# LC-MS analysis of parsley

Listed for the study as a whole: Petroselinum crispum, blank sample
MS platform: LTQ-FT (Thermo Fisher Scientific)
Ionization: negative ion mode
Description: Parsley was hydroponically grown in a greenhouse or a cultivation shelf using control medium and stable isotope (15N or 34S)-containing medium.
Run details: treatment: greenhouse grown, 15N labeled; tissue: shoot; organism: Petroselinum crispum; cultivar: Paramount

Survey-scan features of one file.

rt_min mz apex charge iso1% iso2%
32.22 149.040 2.3e4 - - -
32.22 541.214 1.7e4 1 20 -
32.35 367.161 2.9e4 1 16 -
32.35 623.178 2.0e4 1 22 -
32.39 395.156 2.7e4 - - -
32.43 409.172 3.5e4 - - -
32.43 385.154 1.9e4 1 16 -
32.43 441.162 1.8e4 1 18 -
32.47 363.166 2.8e4 1 17 -
32.51 605.212 3.8e4 1 21 6
32.51 511.113 2.4e4 1 19 -
32.51 485.134 2.0e4 1 19 -
32.55 529.123 3.7e4 1 14 -
32.55 377.145 2.4e4 1 21 -
32.55 373.114 2.1e4 - - -
32.59 409.120 3.6e4 1 16 5
32.59 477.198 3.1e4 1 21 -
32.59 563.125 2.7e4 1 22 -
32.67 627.156 3.0e4 1 28 6
32.67 431.120 2.1e4 1 14 -
32.75 571.180 2.5e4 1 27 -
32.79 507.209 5.5e4 1 23 -
32.79 461.203 2.4e4 1 21 -
32.79 815.319 2.3e4 1 36 -
32.79 377.182 1.7e4 1 21 -
32.83 485.185 3.1e4 1 20 -
32.88 725.251 2.2e4 1 33 -
32.92 449.167 6.4e4 1 18 3
32.92 360.102 2.5e4 - - -
32.96 415.182 9.3e4 1 14 -
32.96 551.191 2.1e4 1 23 -
33.00 729.282 4.8e4 1 27 6
33.00 795.329 4.4e4 1 32 -
33.00 130.388 2.5e4 - - -
33.00 467.160 2.5e4 1 15 -
33.00 479.214 2.5e4 1 22 -
33.00 345.156 2.3e4 1 19 -
33.00 565.133 2.0e4 1 25 -
33.04 405.177 7.6e4 1 14 -
33.04 479.177 6.8e4 1 18 -
33.04 451.182 4.2e4 1 21 -
33.04 609.147 3.0e4 1 33 -
33.04 839.319 2.7e4 1 37 6
33.04 235.091 1.9e4 - - -
33.08 809.272 2.6e4 1 43 7
33.08 569.209 2.5e4 1 24 -
33.08 526.223 2.0e4 1 12 -
33.16 405.104 6.5e4 1 15 -
33.16 597.204 2.8e4 1 26 -
33.16 343.104 2.3e4 1 20 -
33.16 539.162 1.7e4 1 23 -
33.20 707.276 9.1e4 1 28 6
33.23 325.097 2.7e4 1 12 -
33.27 783.256 2.0e4 1 37 -
33.39 469.193 4.2e4 1 20 -
33.43 771.328 3.2e4 1 39 9
33.47 417.109 2.8e4 1 16 -
33.47 925.282 2.5e4 1 38 11
33.51 523.076 1.9e4 - - -
33.56 141.052 3.8e4 - - -
33.56 211.577 2.3e4 - - -
33.56 549.183 2.2e4 1 29 -
33.56 873.324 1.9e4 1 33 -
33.56 903.334 1.7e4 1 43 -
33.60 903.370 4.9e4 1 39 11
33.60 377.145 2.9e4 - - -
33.60 211.576 1.8e4 2 13 -
33.63 479.177 8.7e4 1 20 2
33.63 479.214 4.6e4 1 21 -
33.63 791.319 3.7e4 1 39 10
33.63 569.209 2.2e4 1 29 -
33.63 725.214 1.9e4 1 29 -
33.63 843.313 1.9e4 1 32 -
33.67 465.162 3.4e4 1 23 -
33.67 419.156 2.1e4 1 19 -
33.71 367.161 6.7e4 1 13 -
33.71 413.167 4.8e4 1 16 -
33.71 539.198 4.3e4 1 20 -
33.71 503.167 1.9e4 1 24 -
33.79 377.145 8.8e4 1 12 -
33.79 793.122 2.5e4 1 28 -
33.83 645.261 6.1e4 1 26 4
33.86 487.146 2.8e4 1 23 -
33.94 595.261 6.2e4 1 25 3
33.98 649.238 2.2e4 1 21 -
33.98 495.208 2.1e4 1 23 -
33.98 489.219 1.7e4 1 20 -
34.03 535.204 2.0e4 1 31 -
34.07 143.720 6.6e4 - - -
34.07 881.328 2.1e4 1 44 -
34.07 739.266 1.8e4 1 36 -
34.11 621.240 2.0e4 1 25 -
34.15 909.323 6.0e4 1 41 10
34.15 369.177 4.9e4 1 17 -
34.15 215.580 4.1e4 - - -
34.15 855.314 3.4e4 1 37 9
34.15 853.334 3.1e4 1 44 17
34.15 215.578 3.0e4 2 17 -
34.15 579.157 1.8e4 - - -
34.15 467.133 1.8e4 1 23 26
34.19 299.114 2.4e4 1 19 -
34.19 323.172 2.1e4 1 13 -
34.23 747.235 2.4e4 1 34 -
34.26 345.119 6.1e4 1 12 -
34.26 591.193 2.0e4 1 29 -
34.30 315.072 6.0e4 1 13 -
34.30 541.250 4.3e4 1 24 -
34.34 521.188 5.5e4 1 22 -
34.38 577.178 5.0e4 1 29 -
34.42 429.180 7.9e4 1 13 -
34.42 771.198 5.0e4 1 35 -
34.42 817.204 4.3e4 1 36 -
34.42 411.169 3.4e4 1 16 -
34.42 475.186 3.2e4 1 16 -
34.42 407.156 3.2e4 - - -
34.42 593.151 2.6e4 1 24 -
34.42 481.193 2.3e4 1 28 -
34.46 395.193 2.2e4 1 14 -
34.46 879.353 1.8e4 1 48 -
34.54 379.161 6.9e4 1 14 -
34.54 425.167 5.9e4 1 14 -
34.54 323.135 2.0e4 1 16 -
34.58 829.334 5.9e4 1 32 8
34.62 383.102 3.9e4 1 18 -
34.62 765.246 3.2e4 1 35 -
34.62 689.270 2.5e4 1 32 -
34.62 451.183 2.4e4 1 21 -
34.62 207.034 2.4e4 - - -
34.62 583.261 2.2e4 1 21 -
34.62 487.146 2.0e4 - - -
34.62 363.166 1.9e4 1 18 -
34.65 837.267 3.6e4 1 35 -
34.65 507.209 3.4e4 1 21 -
34.65 833.275 2.3e4 1 45 -
34.65 203.724 2.1e4 - - -
34.69 503.141 7.3e4 1 22 -
34.69 977.407 4.0e4 1 36 13
34.69 665.176 3.3e4 1 27 -
34.69 881.292 1.8e4 1 39 -
34.73 525.183 2.7e4 - - -
34.77 863.377 2.6e4 1 24 -
34.80 203.724 3.9e4 - - -
34.80 305.581 2.3e4 - - -
34.80 305.585 2.3e4 2 21 -
34.80 927.372 2.0e4 1 46 -
34.80 973.376 1.9e4 1 40 -
34.84 443.193 5.5e4 1 24 -
34.84 495.209 2.2e4 - - -
34.84 781.278 1.7e4 1 36 -
34.88 653.176 8.3e4 1 28 -
34.88 859.346 6.5e4 1 40 14
34.88 222.568 5.0e4 - - -
34.88 925.356 3.3e4 1 41 -
34.88 650.015 2.0e4 - - -
34.92 477.162 9.3e4 1 19 -
34.92 539.199 9.2e4 1 20 -
34.92 833.236 5.5e4 1 37 7
34.92 889.334 4.7e4 1 49 9
34.92 581.596 2.2e4 - - -
34.92 526.208 2.1e4 - - -
34.92 941.350 1.9e4 1 38 -
34.92 865.298 1.9e4 1 40 -
34.96 985.341 4.9e4 1 50 -
34.96 475.146 4.7e4 - - -
34.96 929.234 2.1e4 1 42 -
34.96 271.107 2.0e4 - - -
34.96 445.126 1.9e4 - - -
34.96 625.199 1.8e4 1 33 -
34.99 623.162 6.3e4 1 27 -
34.99 519.136 5.8e4 1 22 -
34.99 641.173 4.4e4 1 25 -
34.99 1087.315 3.5e4 1 54 20
34.99 803.262 2.3e4 1 29 -
34.99 581.604 1.9e4 - - -
34.99 526.214 1.8e4 - - -
34.99 650.026 1.8e4 - - -
34.99 415.102 1.7e4 - - -
35.03 222.570 9.2e4 2 13 -
35.03 222.568 7.1e4 2 17 -
35.03 445.647 6.1e4 2 28 -
35.03 445.639 5.9e4 - - -
35.03 1069.305 4.4e4 1 51 -
35.03 769.278 1.9e4 1 36 -
35.06 965.387 8.8e4 1 44 16
35.06 1337.422 4.6e4 1 66 34
35.06 721.257 4.5e4 1 32 -
35.06 891.247 3.3e4 1 60 -
35.06 791.299 2.4e4 1 32 -
35.06 581.583 2.2e4 - - -
35.06 148.715 2.0e4 - - -
35.10 565.251 5.9e4 1 21 -
35.10 795.332 3.5e4 1 44 -
35.10 435.188 3.5e4 1 17 -
35.10 823.288 3.0e4 1 29 -
35.10 394.180 2.7e4 - - -
35.10 803.356 2.0e4 1 41 -
35.14 851.356 5.9e4 1 32 -
35.14 451.219 4.6e4 1 17 -
35.14 949.319 4.6e4 1 45 10
35.14 1131.399 4.5e4 1 48 20
35.14 927.335 3.0e4 1 44 -
35.14 1125.352 2.9e4 1 51 -
35.14 391.198 2.5e4 - - -
35.14 467.160 2.3e4 1 29 -
35.17 653.230 1.0e5 1 28 -
35.17 863.283 3.8e4 1 42 13
35.17 783.366 2.9e4 1 36 -
35.17 1247.354 2.2e4 1 46 17
35.17 526.222 2.2e4 - - -
35.17 581.615 2.0e4 - - -
35.17 849.340 1.9e4 1 43 -
35.17 625.142 1.8e4 1 32 -
35.17 650.036 1.8e4 - - -
35.20 731.262 7.8e4 1 28 7
35.20 685.256 5.4e4 1 27 8
35.20 461.167 2.5e4 1 23 -
35.20 395.193 2.2e4 - - -
35.24 797.345 1.0e5 1 33 8
35.24 817.334 8.3e4 1 33 9
35.24 741.355 7.5e4 1 38 -
35.24 847.215 5.8e4 1 40 7
35.24 801.209 3.3e4 1 34 -
35.24 867.314 3.0e4 1 43 -
35.24 761.345 2.3e4 1 40 -
35.24 871.345 2.3e4 1 35 -
35.24 482.197 2.2e4 - - -
35.24 677.267 2.2e4 1 29 -
35.24 131.060 2.0e4 - - -
35.24 829.371 1.9e4 1 41 -
35.24 697.256 1.7e4 1 32 -
35.28 405.177 9.3e4 1 17 -
35.28 503.178 9.0e4 1 19 -
35.28 735.235 3.1e4 1 32 -
35.28 899.340 2.5e4 1 44 -
35.31 417.141 6.6e4 1 17 -
35.31 663.214 4.8e4 1 23 8
35.31 449.203 3.6e4 1 24 -
35.31 345.119 3.1e4 1 16 -
35.31 703.209 2.1e4 1 29 -
35.31 391.125 2.1e4 1 13 -
35.35 577.272 8.0e4 1 22 -
35.35 493.229 2.3e4 1 21 -
35.35 505.193 2.0e4 1 25 -
35.39 329.088 4.1e4 1 15 -
35.43 527.235 2.4e4 1 24 -
35.47 725.214 7.2e4 1 33 8
35.47 295.140 2.7e4 1 12 -
35.47 509.188 1.7e4 1 29 -
35.51 679.209 3.1e4 1 27 -
35.51 581.245 3.0e4 1 24 -
35.51 585.146 2.5e4 1 22 -
35.54 647.256 7.3e4 1 26 -
35.54 609.204 2.0e4 1 24 -
35.54 533.246 2.0e4 1 26 -
35.58 979.293 3.6e4 1 42 -
35.58 1133.305 3.0e4 1 53 19
35.58 593.209 2.4e4 1 24 -
35.58 645.240 2.0e4 1 27 -
35.58 745.219 1.8e4 1 23 -
35.58 377.146 1.8e4 1 17 -
35.62 509.224 4.5e4 1 22 -
35.62 763.302 3.2e4 1 44 -
35.62 715.246 2.2e4 1 46 -
35.62 847.287 1.7e4 1 31 -
35.65 641.173 2.6e4 1 26 -
35.68 773.290 9.2e4 1 32 -
35.68 473.206 7.2e4 1 16 -
35.68 519.212 5.6e4 1 22 -
35.68 455.196 3.3e4 1 16 -
35.68 341.088 1.7e4 - - -
35.72 711.345 6.4e4 1 43 6
35.72 891.316 5.8e4 1 36 9
35.72 805.314 4.1e4 1 38 -
35.72 797.348 3.1e4 1 43 -
35.72 909.230 2.2e4 1 41 -
35.76 1253.328 3.0e4 1 57 -
35.76 759.199 2.5e4 1 46 -
35.76 581.606 2.1e4 - - -
35.76 417.094 1.9e4 1 25 -
35.76 933.289 1.9e4 1 28 -
35.76 526.217 1.8e4 - - -
35.80 647.277 9.2e4 1 34 7
35.80 278.411 6.0e4 - - -
35.80 417.607 5.3e4 - - -
35.80 417.614 3.7e4 - - -
35.80 650.029 1.8e4 - - -
35.83 913.320 2.0e4 1 41 -
35.83 817.241 1.9e4 1 40 -
35.83 581.578 1.7e4 - - -
35.87 517.029 2.2e4 - - -
35.87 771.107 2.0e4 1 26 -
35.87 883.214 1.8e4 1 46 -
35.87 735.271 1.7e4 1 32 -
35.91 941.314 4.6e4 1 38 -
35.91 665.230 3.6e4 1 28 -
35.91 581.588 1.9e4 - - -
35.91 526.202 1.9e4 - - -
35.91 650.008 1.8e4 - - -
35.95 853.298 4.5e4 1 42 9
35.95 481.193 3.3e4 - - -
35.95 435.188 2.5e4 - - -
35.95 581.597 1.7e4 - - -
35.95 650.019 1.7e4 - - -
35.98 935.230 5.7e4 1 46 11
35.98 509.224 1.9e4 1 24 -
36.02 517.157 8.0e4 1 23 -
36.02 923.303 3.7e4 1 41 -
36.02 979.257 3.6e4 1 45 -
36.02 883.250 2.3e4 1 42 14
36.05 843.277 8.9e4 1 34 9
36.05 1027.256 5.8e4 1 49 15
36.05 1013.277 5.4e4 1 46 15
36.05 957.307 3.2e4 1 42 -
36.05 473.130 3.0e4 - - -
36.08 539.198 9.4e4 1 23 -
36.08 561.146 8.4e4 1 23 -
36.08 517.120 4.8e4 1 22 -
36.08 655.151 3.4e4 1 27 -
36.08 833.272 1.7e4 - - -
36.12 465.141 2.3e4 - - -
36.12 579.194 2.0e4 1 27 -
36.12 875.245 1.7e4 1 46 -
36.15 511.146 2.6e4 1 21 -
36.15 477.162 1.9e4 - - -
36.15 431.156 1.8e4 - - -
36.19 441.125 2.0e4 1 27 -
36.23 661.199 2.2e4 1 24 -
36.23 509.188 1.8e4 1 29 -
36.30 461.167 5.8e4 1 22 -
36.30 437.203 3.4e4 1 27 -
36.30 961.261 2.4e4 1 51 -
36.30 657.298 2.2e4 1 30 -
36.30 527.235 2.1e4 - - -
36.34 285.062 5.6e4 - - -
36.34 711.141 1.8e4 1 36 -
36.34 751.267 1.7e4 1 32 -
36.37 837.303 6.2e4 1 42 8
36.37 377.146 1.9e4 1 18 -
36.37 795.329 1.8e4 1 39 -
36.40 885.360 5.3e4 1 34 -
36.40 189.582 2.5e4 - - -
36.40 141.724 2.5e4 - - -
36.44 587.256 4.7e4 1 23 -
36.44 126.388 3.9e4 - - -
36.44 811.324 3.0e4 1 37 -
36.44 751.361 2.8e4 1 41 -
36.44 799.324 2.4e4 1 38 -
36.44 569.209 2.2e4 1 28 -
36.44 817.335 1.8e4 1 33 -
36.44 415.138 1.8e4 - - -
36.48 771.329 3.3e4 1 37 -
36.48 621.298 3.3e4 1 20 -
36.48 777.339 3.2e4 1 30 -
36.48 671.277 2.5e4 1 31 52
36.48 625.271 1.7e4 1 27 -
36.52 477.198 4.4e4 1 22 -
36.52 525.219 4.3e4 - - -
36.52 189.581 2.2e4 - - -
36.52 361.151 1.7e4 1 19 -
36.56 461.109 2.5e4 1 20 -
36.56 479.120 1.7e4 1 31 -
36.60 393.177 2.3e4 1 15 -
36.60 901.355 2.1e4 1 48 -
36.63 529.251 4.1e4 1 14 -
36.63 561.219 2.3e4 1 26 -
36.63 483.245 2.0e4 1 24 -
36.67 341.088 2.5e4 1 20 -
36.67 475.146 1.9e4 - - -
36.69 487.146 5.5e4 1 22 -
36.69 509.225 5.5e4 1 24 -
36.69 365.182 1.8e4 - - -
36.73 203.052 3.5e4 - - -
36.73 803.299 2.4e4 1 43 -
36.73 217.068 2.0e4 - - -
36.73 809.345 1.8e4 - - -
36.76 847.288 6.1e4 1 32 -
36.76 685.162 4.5e4 1 31 -
36.76 655.152 4.2e4 1 27 -
36.76 581.608 2.3e4 - - -
36.76 304.577 2.1e4 - - -
36.76 1067.289 2.1e4 1 48 -
36.76 526.218 2.1e4 - - -
36.76 304.573 2.1e4 - - -
36.76 835.327 2.1e4 1 49 -
36.76 1219.301 1.9e4 - - -
36.79 639.157 9.9e4 1 28 -
36.79 651.171 5.3e4 - - -
36.79 163.040 5.1e4 - - -
36.79 813.246 3.8e4 1 37 -
36.79 935.749 3.6e4 - - -
36.79 217.402 2.8e4 - - -
36.79 673.272 2.5e4 1 39 -
36.79 917.331 2.4e4 1 33 -
36.79 1117.362 1.8e4 1 58 -
36.79 967.403 1.7e4 1 63 -
36.79 311.757 1.7e4 - - -
36.83 1261.350 7.6e4 1 65 21
36.83 630.170 4.6e4 2 61 -
36.83 1111.388 4.0e4 1 46 -
36.83 261.768 3.0e4 - - -
